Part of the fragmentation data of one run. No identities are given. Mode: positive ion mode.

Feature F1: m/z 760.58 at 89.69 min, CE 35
```text
546.80 = 100
742.74 = 52
547.89 = 13
741.77 = 6
743.83 = 6
```

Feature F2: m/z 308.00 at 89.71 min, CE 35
```text
265.75 = 100
```

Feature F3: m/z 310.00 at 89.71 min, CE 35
```text
291.84 = 100
267.84 = 89
288.84 = 89
290.18 = 69
221.95 = 53
268.72 = 50
```

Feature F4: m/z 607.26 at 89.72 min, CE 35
```text
606.87 = 100
```

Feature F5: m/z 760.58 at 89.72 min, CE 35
```text
546.85 = 100
742.72 = 41
547.92 = 9
743.96 = 6
496.16 = 5
```

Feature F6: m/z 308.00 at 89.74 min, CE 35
```text
279.71 = 100
272.28 = 67
290.78 = 47
```

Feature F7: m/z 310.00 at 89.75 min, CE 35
```text
281.80 = 100
292.80 = 8
```

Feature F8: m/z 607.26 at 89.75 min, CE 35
```text
606.90 = 100
550.90 = 1
```

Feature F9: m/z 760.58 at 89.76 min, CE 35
```text
546.77 = 100
742.56 = 68
743.30 = 7
547.77 = 7
396.91 = 6
496.19 = 6
713.58 = 5
714.42 = 5
405.66 = 4
477.79 = 4
```

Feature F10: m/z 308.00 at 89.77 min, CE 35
```text
279.74 = 100
280.88 = 52
305.79 = 28
247.72 = 27
```

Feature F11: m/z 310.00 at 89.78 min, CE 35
```text
282.03 = 100
293.13 = 45
289.80 = 36
291.87 = 31
282.84 = 23
```

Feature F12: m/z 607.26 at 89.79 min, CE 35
```text
606.89 = 100
550.82 = 1
```

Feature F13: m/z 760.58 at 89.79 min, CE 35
```text
546.74 = 100
742.85 = 37
742.25 = 17
547.86 = 11
504.17 = 7
753.60 = 7
502.86 = 5
714.13 = 5
```

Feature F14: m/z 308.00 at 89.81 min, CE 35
```text
261.75 = 100
279.75 = 72
285.08 = 23
282.08 = 20
```

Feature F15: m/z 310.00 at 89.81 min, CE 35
```text
292.00 = 100
```

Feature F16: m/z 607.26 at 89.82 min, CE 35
```text
550.89 = 100
```

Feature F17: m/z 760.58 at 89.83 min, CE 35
```text
546.75 = 100
742.79 = 54
742.15 = 13
743.72 = 12
547.89 = 10
724.17 = 6
730.88 = 5
```

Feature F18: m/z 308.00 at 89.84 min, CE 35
```text
307.55 = 100
```

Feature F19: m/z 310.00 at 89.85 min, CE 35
```text
268.73 = 100
291.83 = 62
```

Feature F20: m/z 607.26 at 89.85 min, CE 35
```text
550.94 = 100
```

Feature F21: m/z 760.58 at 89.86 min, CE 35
```text
546.79 = 100
742.63 = 65
760.96 = 51
743.37 = 11
740.66 = 7
739.79 = 7
547.66 = 6
504.00 = 4
657.34 = 4
```

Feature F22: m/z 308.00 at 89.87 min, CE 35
```text
279.72 = 100
280.76 = 45
266.76 = 39
```

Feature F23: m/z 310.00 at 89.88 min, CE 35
```text
309.53 = 100
```

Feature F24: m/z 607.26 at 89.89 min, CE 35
```text
606.91 = 100
550.85 = 3
```

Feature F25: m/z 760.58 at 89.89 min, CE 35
```text
546.75 = 100
742.87 = 77
547.80 = 18
504.00 = 7
658.30 = 6
```

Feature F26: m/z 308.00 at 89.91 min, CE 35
```text
289.97 = 100
280.94 = 65
```

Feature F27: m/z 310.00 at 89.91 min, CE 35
```text
281.76 = 100
289.74 = 55
267.82 = 46
292.90 = 21
268.80 = 20
243.27 = 13
220.85 = 11
```

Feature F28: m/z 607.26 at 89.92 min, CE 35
```text
606.87 = 100
550.87 = 2
```

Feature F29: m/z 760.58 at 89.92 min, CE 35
```text
546.76 = 100
742.59 = 58
547.78 = 16
504.30 = 6
575.14 = 6
676.38 = 5
740.51 = 4
```

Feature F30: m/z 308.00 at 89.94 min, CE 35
```text
307.53 = 100
```

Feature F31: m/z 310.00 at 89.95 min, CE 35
```text
291.85 = 100
```

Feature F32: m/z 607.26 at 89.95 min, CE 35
```text
606.95 = 100
550.91 = 3
```

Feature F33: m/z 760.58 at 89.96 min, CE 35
```text
546.79 = 100
742.68 = 77
547.87 = 18
741.76 = 16
724.49 = 6
503.82 = 6
629.48 = 4
```

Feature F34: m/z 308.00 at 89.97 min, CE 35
```text
279.94 = 100
298.26 = 61
```

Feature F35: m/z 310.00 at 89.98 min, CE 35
```text
267.75 = 100
281.86 = 17
291.94 = 15
```

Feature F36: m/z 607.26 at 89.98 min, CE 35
```text
606.90 = 100
550.91 = 2
```

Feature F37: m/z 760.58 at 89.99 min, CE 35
```text
546.76 = 100
742.72 = 40
504.28 = 9
741.90 = 8
740.68 = 6
719.41 = 6
498.92 = 6
692.56 = 5
674.27 = 5
723.49 = 5
547.88 = 5
352.76 = 5
453.13 = 4
```

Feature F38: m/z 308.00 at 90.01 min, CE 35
```text
280.80 = 100
298.11 = 72
266.70 = 61
290.94 = 23
```

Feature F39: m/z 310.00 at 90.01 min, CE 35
```text
291.76 = 100
282.74 = 99
```

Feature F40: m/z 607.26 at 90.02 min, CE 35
```text
550.98 = 100
550.38 = 32
```

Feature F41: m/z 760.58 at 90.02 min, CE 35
```text
546.87 = 100
742.76 = 68
740.31 = 6
458.85 = 6
547.83 = 6
743.72 = 5
495.92 = 5
```

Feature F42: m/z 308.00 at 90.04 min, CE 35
```text
279.75 = 100
280.91 = 39
265.74 = 36
249.95 = 12
```

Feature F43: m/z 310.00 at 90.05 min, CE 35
```text
289.87 = 100
281.69 = 58
196.05 = 27
306.85 = 19
```

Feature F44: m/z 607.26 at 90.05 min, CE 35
```text
606.91 = 100
550.83 = 2
```

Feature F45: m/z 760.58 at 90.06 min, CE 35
```text
546.89 = 100
742.72 = 61
760.92 = 44
547.94 = 20
742.10 = 11
743.75 = 8
694.08 = 7
503.79 = 6
724.28 = 5
```

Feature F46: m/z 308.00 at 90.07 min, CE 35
```text
307.61 = 100
279.72 = 1
266.71 = 1
287.79 = 1
```

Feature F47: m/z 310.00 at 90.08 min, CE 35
```text
265.91 = 100
291.94 = 98
289.81 = 95
```

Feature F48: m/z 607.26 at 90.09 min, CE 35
```text
606.87 = 100
550.80 = 1
```

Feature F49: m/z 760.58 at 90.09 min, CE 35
```text
546.84 = 100
742.80 = 54
548.00 = 9
714.70 = 7
741.85 = 6
743.66 = 6
696.96 = 5
```

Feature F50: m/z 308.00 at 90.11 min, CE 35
```text
287.77 = 100
140.95 = 50
280.87 = 27
```

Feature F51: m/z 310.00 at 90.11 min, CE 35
```text
289.13 = 100
240.95 = 33
224.12 = 15
```

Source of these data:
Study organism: Solanum lycopersicum
Acquired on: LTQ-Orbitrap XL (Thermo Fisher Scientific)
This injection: dev stage: stage 4 fruit; ecotype: Micro-Tom; cultivar: Micro-Tom
Study: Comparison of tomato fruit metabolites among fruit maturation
